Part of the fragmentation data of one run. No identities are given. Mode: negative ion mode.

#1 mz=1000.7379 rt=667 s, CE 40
strong (>30%): 279.2328 1000.7368
medium (5-30%): 300.9810 78.9579 711.7350
weak (<5%): 279.2010 301.0218 711.5909 235.1512 624.4014

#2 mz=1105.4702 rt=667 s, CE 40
strong (>30%): 300.9837 607.1393 871.7390 250.9335 100.9707 230.9794

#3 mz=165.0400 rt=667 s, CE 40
strong (>30%): 149.0086 165.0400
medium (5-30%): 74.9895
weak (<5%): 91.0209 93.0002

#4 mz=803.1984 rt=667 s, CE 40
strong (>30%): 214.8591 214.8331 300.9838
medium (5-30%): 80.8938 316.1754 215.0097 281.9869

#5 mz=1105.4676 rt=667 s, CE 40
strong (>30%): 300.9919 709.8257
medium (5-30%): 302.7367 434.0163

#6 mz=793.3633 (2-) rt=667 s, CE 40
strong (>30%): 112.9847 301.0132 384.9353 300.9690 316.9474 248.9610
medium (5-30%): 710.7134 452.9209 710.5895 180.9724 1523.6016 209.8547 112.9918 183.9593

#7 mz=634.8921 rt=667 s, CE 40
strong (>30%): 300.9791 382.2579 425.7881 547.0059 255.2356 204.9052

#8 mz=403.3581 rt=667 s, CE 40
strong (>30%): 403.3584
medium (5-30%): 214.0963 130.9433 115.9197 361.3483
weak (<5%): 300.9973 198.9342 214.0715 100.9333 81.0340 359.3757 213.8208 112.9856 261.2109

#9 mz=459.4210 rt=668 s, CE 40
strong (>30%): 459.4203
medium (5-30%): 300.9800
weak (<5%): 51.0463 152.1194 308.7239 159.1749 152.9965 186.8160

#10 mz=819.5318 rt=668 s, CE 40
strong (>30%): 300.9854 710.8055
medium (5-30%): 277.2214 315.3475 101.8851 136.9392 136.9246

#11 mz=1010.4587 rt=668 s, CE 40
strong (>30%): 300.9951 279.2364
medium (5-30%): 711.1402 711.2647 738.5081 144.0686

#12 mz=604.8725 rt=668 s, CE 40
strong (>30%): 301.0123 300.9677
medium (5-30%): 234.8227 98.9280 128.1370

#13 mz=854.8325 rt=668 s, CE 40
strong (>30%): 300.9841
medium (5-30%): 822.3116 340.8920 534.0170 231.1718 87.0458

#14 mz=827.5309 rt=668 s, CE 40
strong (>30%): 301.0070 710.5441 62.5335
medium (5-30%): 62.5305 60.2830 74.1197 69.1076 93.7183 71.1748 97.4673 79.4643 92.2841 110.1327

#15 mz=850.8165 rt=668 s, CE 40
strong (>30%): 300.9771 209.0005 653.3854 301.0426
medium (5-30%): 336.8730 203.8578 244.0632 64.9970 59.0746

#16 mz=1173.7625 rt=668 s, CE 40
strong (>30%): 1173.7610 257.1544
medium (5-30%): 300.9795 387.2195 277.1827 229.1611
weak (<5%): 605.3923 231.1765 459.2451 205.1611 257.1850 214.8028 240.8676 759.5532

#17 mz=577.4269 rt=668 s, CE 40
strong (>30%): 577.4269 300.9826 133.0284
medium (5-30%): 562.4025 304.9165
weak (<5%): 62.9238 547.7777

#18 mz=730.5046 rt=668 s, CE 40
strong (>30%): 214.1915
medium (5-30%): 300.9793 271.2302 730.5135 78.9585 255.2347 434.8802 152.9963 133.8626 324.8451 245.2922

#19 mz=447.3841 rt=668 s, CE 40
strong (>30%): 174.9554 146.9603 447.3885 242.9433
medium (5-30%): 301.0141 300.9709 310.9343
weak (<5%): 118.9659 160.9765 225.0082 253.8227 267.9256

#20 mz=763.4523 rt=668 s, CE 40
strong (>30%): 300.9947 710.4841
medium (5-30%): 279.2347 622.4361 152.9960 160.8509 81.8865

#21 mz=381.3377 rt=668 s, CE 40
strong (>30%): 381.3383
medium (5-30%): 214.8737 300.9964 214.8318 174.9558 255.2361 144.8466 189.9347 214.9756
weak (<5%): 94.9732

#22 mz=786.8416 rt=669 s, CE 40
strong (>30%): 300.9766 710.4843 62.5639
medium (5-30%): 62.5606 326.7705 119.6300 232.6282 74.2928 119.1973 96.3362 60.7543

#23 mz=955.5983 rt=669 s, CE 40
strong (>30%): 300.9885
medium (5-30%): 711.2495 295.2323 279.2389 159.0144 292.7497 239.2666 103.8605

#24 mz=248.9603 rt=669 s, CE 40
strong (>30%): 112.9846
weak (<5%): 180.9726 218.0596

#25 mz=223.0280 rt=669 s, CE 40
strong (>30%): 223.0280
medium (5-30%): 74.9896 149.0087
weak (<5%): 206.9966 93.0002

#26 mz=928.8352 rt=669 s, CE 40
strong (>30%): 300.9935 710.3896
medium (5-30%): 146.9418 204.2206 301.8098 232.9900 283.1131 86.9722

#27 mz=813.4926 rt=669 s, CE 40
strong (>30%): 300.9785 279.2364 255.2363 517.5352 495.5411 460.0619 131.1516 267.9099 111.0217

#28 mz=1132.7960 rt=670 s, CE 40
strong (>30%): 213.9770
medium (5-30%): 300.9776 214.0022 911.1075 396.0215 161.1691 103.9059

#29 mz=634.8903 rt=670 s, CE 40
strong (>30%): 300.9995 258.2156 158.9496 240.7731 107.0751

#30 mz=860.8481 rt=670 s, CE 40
strong (>30%): 215.8925 215.9189
medium (5-30%): 301.0050 300.9706 233.2918 112.9854 415.4680 233.2378 186.9020 316.1465 329.8605 316.9563 233.2646

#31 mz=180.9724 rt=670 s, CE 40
strong (>30%): 112.9845
weak (<5%): 149.0088

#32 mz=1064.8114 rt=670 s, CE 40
strong (>30%): 300.9940 709.8119
medium (5-30%): 208.0953 235.9808 408.7674 111.0915 240.1289

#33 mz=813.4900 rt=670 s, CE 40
strong (>30%): 300.9705 301.0139 710.9475 723.7096 366.8483 165.8091

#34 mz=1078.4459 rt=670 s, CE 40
strong (>30%): 300.9795 301.0374 711.2618
medium (5-30%): 603.7018 548.0554 250.9670 264.2530 622.8302 78.0756

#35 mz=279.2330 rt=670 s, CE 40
strong (>30%): 279.2331
weak (<5%): 238.9957

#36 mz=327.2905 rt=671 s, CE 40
strong (>30%): 327.2903 281.2848
weak (<5%): 279.2700 300.9931 309.2804

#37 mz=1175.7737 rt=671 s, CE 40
strong (>30%): 1175.7753 301.0093
medium (5-30%): 957.6261 300.9671 710.4185 205.1610 83.0132 713.3058

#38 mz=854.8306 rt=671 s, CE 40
strong (>30%): 300.9771
medium (5-30%): 301.0327 769.2263 110.9334 723.0142 767.2537 101.9070 103.0782

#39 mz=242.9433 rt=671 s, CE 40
strong (>30%): 174.9555 146.9603
medium (5-30%): 118.9652 214.2286
weak (<5%): 160.9776 174.9312

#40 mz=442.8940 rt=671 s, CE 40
strong (>30%): 102.9557 238.9316
medium (5-30%): 112.9846 215.0928 170.9436 215.1193 300.9789 306.9196 301.0143
weak (<5%): 180.9730 88.0813 191.9072 57.0448

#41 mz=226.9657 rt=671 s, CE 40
strong (>30%): 158.9778 130.9827
medium (5-30%): 114.9876 102.9876 86.9927
weak (<5%): 70.9982 162.9993 142.9932 181.0725 178.9929 206.9883

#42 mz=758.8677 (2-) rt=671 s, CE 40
strong (>30%): 255.2330 712.5362 671.4692 152.9949 300.9978 279.2330
medium (5-30%): 391.2272 710.2442 522.2265 710.1279 255.2059 537.3165 876.9105 311.6985

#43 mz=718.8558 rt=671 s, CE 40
strong (>30%): 301.0101 300.9709 174.9573 430.9232 206.9822 233.9143 255.2360

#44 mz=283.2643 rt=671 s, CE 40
strong (>30%): 283.2641
weak (<5%): 262.9945 242.9889 216.9911 160.0986 167.7893 214.9931 159.0035 160.0153 155.8135

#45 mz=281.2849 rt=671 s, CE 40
strong (>30%): 281.2888
medium (5-30%): 240.9920
weak (<5%): 279.2708 102.9560 274.7357 260.9989 135.9269

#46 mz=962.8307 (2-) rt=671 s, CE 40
strong (>30%): 301.0015 221.6673 279.2331 221.6467 255.2330
medium (5-30%): 202.5782 300.9538 485.1958 136.8584 197.1024 145.2217 257.6259 177.0338

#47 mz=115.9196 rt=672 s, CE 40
strong (>30%): 115.9196
medium (5-30%): 99.9252 86.2607 112.6333

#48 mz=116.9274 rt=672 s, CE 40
strong (>30%): 116.9288 62.5208
medium (5-30%): 99.9252

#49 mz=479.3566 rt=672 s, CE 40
strong (>30%): 479.3574
medium (5-30%): 215.1242 351.1999 206.8982 337.1853
weak (<5%): 274.8878 301.0063 365.2148 300.9662 342.8724 253.2545 159.1577 138.9096 50.0157

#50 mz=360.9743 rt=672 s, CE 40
strong (>30%): 157.0112 89.0233
medium (5-30%): 300.9710 301.0145 112.9852 293.1815 224.9991 340.9921 231.1686 80.9960

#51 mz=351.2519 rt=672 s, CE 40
strong (>30%): 283.2645 351.2515
medium (5-30%): 215.2523 300.9895
weak (<5%): 275.3083 178.9940 215.2116 134.9087

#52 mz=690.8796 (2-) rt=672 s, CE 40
strong (>30%): 300.9789 710.5579
medium (5-30%): 112.9843 948.5915 707.9112 101.6729 420.4338 559.7311 191.1500 248.6571 240.2929 223.6344

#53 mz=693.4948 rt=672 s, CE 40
strong (>30%): 300.9903 277.2176 152.9948 78.9580 279.2323 415.2331
medium (5-30%): 413.2112 431.2234 96.9688 437.1535 255.1744 88.9218 60.9659

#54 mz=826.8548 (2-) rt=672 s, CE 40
strong (>30%): 300.9984 279.2323 280.2347 766.5397 710.4089
medium (5-30%): 281.2415 1452.7577 158.1712 677.0040 215.4198 165.2329 386.6777

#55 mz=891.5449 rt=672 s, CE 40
strong (>30%): 300.9911 710.3116
medium (5-30%): 750.1508 631.5960 259.0896 599.6313 278.8286 383.1026 274.1342

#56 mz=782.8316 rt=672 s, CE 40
strong (>30%): 300.9897
medium (5-30%): 486.1066 376.0509 676.1960

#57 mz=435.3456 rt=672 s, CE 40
strong (>30%): 435.3464 367.3581 214.1489
medium (5-30%): 301.0051 214.1748 291.0161 303.2186 201.1026

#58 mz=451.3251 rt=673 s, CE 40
strong (>30%): 451.3278 383.3534 110.9747
medium (5-30%): 337.3488 300.9908 178.9646 337.1892 323.1724
weak (<5%): 178.9491 150.9541 158.9990 423.2947 73.0101 160.8690

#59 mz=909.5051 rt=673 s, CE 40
strong (>30%): 301.0039 711.2409
medium (5-30%): 170.8663 675.8160 78.9349 78.8695

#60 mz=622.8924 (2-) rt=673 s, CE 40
strong (>30%): 300.9893 221.6617 112.9839 221.6391 351.2515 827.1165 140.5040 283.2626 228.4296 104.2353 106.9224 158.9596 103.1556

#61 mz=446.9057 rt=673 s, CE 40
strong (>30%): 174.9554 242.9435 146.9602
medium (5-30%): 301.0005
weak (<5%): 310.9313 118.9664 225.0099

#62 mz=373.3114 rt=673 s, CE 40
strong (>30%): 373.3114
weak (<5%): 331.3009 81.0334 122.0363 300.9861 357.0179

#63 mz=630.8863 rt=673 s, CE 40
strong (>30%): 213.5095
medium (5-30%): 300.9822 213.4849 62.4530 62.4559 361.5143 86.8769 128.3505 128.4848
weak (<5%): 60.3556 56.4896 57.5958 61.7739

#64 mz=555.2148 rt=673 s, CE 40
strong (>30%): 112.9845 351.2520 283.2650 216.8528
medium (5-30%): 180.9741 300.9731 419.2466 301.0089 248.9626
weak (<5%): 256.2274 55.0541 317.2055 79.0704 79.0806

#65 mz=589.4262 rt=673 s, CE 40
strong (>30%): 112.9845 248.9605
medium (5-30%): 316.9478 180.9724
weak (<5%): 589.4274 384.9373

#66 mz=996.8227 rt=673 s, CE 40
strong (>30%): 300.9823 710.0621
medium (5-30%): 942.3130 134.9383 196.9035

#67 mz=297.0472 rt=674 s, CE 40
strong (>30%): 297.0478 160.9750 149.0087
medium (5-30%): 132.9802 264.9883 92.9276 281.0179 228.9912 102.9562 256.9847 276.9921 116.9858 228.9673
weak (<5%): 264.9586

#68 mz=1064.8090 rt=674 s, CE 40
strong (>30%): 300.9974
medium (5-30%): 709.9637 79.0142 93.8900 346.8488 118.0482

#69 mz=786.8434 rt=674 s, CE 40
strong (>30%): 300.9902
medium (5-30%): 710.2620 307.9131 110.9478

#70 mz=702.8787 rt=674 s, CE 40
strong (>30%): 300.9734 301.0160
medium (5-30%): 583.8147 78.0115 148.9262

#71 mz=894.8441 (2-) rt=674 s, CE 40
strong (>30%): 300.9717 301.0152 711.0272
medium (5-30%): 1348.7893 329.0568 1080.1968 137.3026

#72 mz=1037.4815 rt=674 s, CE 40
strong (>30%): 300.9958
medium (5-30%): 300.9330 454.5105 465.2626 361.9907 326.1180 711.1952

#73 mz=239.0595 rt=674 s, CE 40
strong (>30%): 223.0280 102.9557
medium (5-30%): 213.8863 91.0208
weak (<5%): 74.9897 112.9855 239.0634 222.9928 206.9989 149.0102

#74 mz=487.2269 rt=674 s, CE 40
strong (>30%): 351.2518 112.9845 283.2646
medium (5-30%): 300.9962 180.9733
weak (<5%): 397.0568 419.2466 149.9226 306.2731

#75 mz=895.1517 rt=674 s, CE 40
strong (>30%): 213.9897
medium (5-30%): 300.9766 213.9651 100.9633 71.0798

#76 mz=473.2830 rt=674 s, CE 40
strong (>30%): 473.2837
medium (5-30%): 301.0102 300.9681 132.9802 205.1628 457.2594
weak (<5%): 391.7919

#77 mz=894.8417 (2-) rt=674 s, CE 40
strong (>30%): 214.2793
medium (5-30%): 300.9867 1520.3788 884.8703 1636.8092 301.0220 220.4248 278.2508 509.0566

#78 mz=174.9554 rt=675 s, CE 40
strong (>30%): 146.9603 118.9652
medium (5-30%): 174.9555 160.9760

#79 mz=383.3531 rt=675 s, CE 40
strong (>30%): 383.3536 337.3481
medium (5-30%): 110.9747 178.9632
weak (<5%): 116.9275 301.0045 99.9256 335.3379 369.2559 178.9486 337.3055 365.3487 300.9619 115.9206

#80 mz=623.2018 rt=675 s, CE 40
strong (>30%): 112.9847 301.0131 300.9684 351.2573
medium (5-30%): 283.2673 248.9618 336.0421 159.1455

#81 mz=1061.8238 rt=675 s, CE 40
strong (>30%): 283.2638 279.2326 300.9991
medium (5-30%): 710.9561 711.0793 643.5677 794.7629
weak (<5%): 107.9715

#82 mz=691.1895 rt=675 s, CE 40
strong (>30%): 300.9933 112.9847
medium (5-30%): 248.9632 351.2555 180.9727 487.2354 283.2663 82.9269

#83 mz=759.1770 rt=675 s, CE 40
strong (>30%): 300.9870 255.2368 152.9964 112.9859 78.9584 710.7076
medium (5-30%): 59.0132 395.4639 583.9368 100.8622

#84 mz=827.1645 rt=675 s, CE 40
strong (>30%): 279.2367 112.9854 300.9951 543.4689 806.9742 140.1044

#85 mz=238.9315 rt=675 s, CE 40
strong (>30%): 223.0282 102.9557
medium (5-30%): 74.9895 91.0209
weak (<5%): 112.9845 222.9929 149.0106

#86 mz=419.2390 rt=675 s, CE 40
strong (>30%): 351.2518 283.2643 112.9846
medium (5-30%): 373.3122 300.9753 123.0453
weak (<5%): 301.0164 312.0928 371.8102

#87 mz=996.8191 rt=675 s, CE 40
strong (>30%): 300.9888 529.3769 176.7827
medium (5-30%): 791.3572 823.7876 240.1598 123.0564

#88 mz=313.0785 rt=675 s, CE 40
strong (>30%): 91.0209 300.9966
medium (5-30%): 74.9896 93.0005 159.0828
weak (<5%): 149.0295 141.0576 59.0012

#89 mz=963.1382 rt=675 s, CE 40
strong (>30%): 300.9796 710.1456
medium (5-30%): 146.0941 110.0372

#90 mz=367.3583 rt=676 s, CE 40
strong (>30%): 367.3588
weak (<5%): 301.0085 300.9680 94.9243 346.9896 268.0985 120.8965

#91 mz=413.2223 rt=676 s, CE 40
strong (>30%): 413.2222
medium (5-30%): 383.2130 301.0102 160.9760 146.9619 300.9659 381.2029 118.9666
weak (<5%): 385.2320 283.2685 397.1937 172.9783 277.2212 174.9946

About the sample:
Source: Triticum aestivum
Mass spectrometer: Thermo Q Exactive HF-X Orbitrap
Study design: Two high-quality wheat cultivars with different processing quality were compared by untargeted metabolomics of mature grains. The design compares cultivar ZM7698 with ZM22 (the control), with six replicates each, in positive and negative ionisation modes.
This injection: extract: 80% methanol; strain: Zhengmai 7698; method: negative polarity, C18; material: grain; sample source: wheat grains
Title: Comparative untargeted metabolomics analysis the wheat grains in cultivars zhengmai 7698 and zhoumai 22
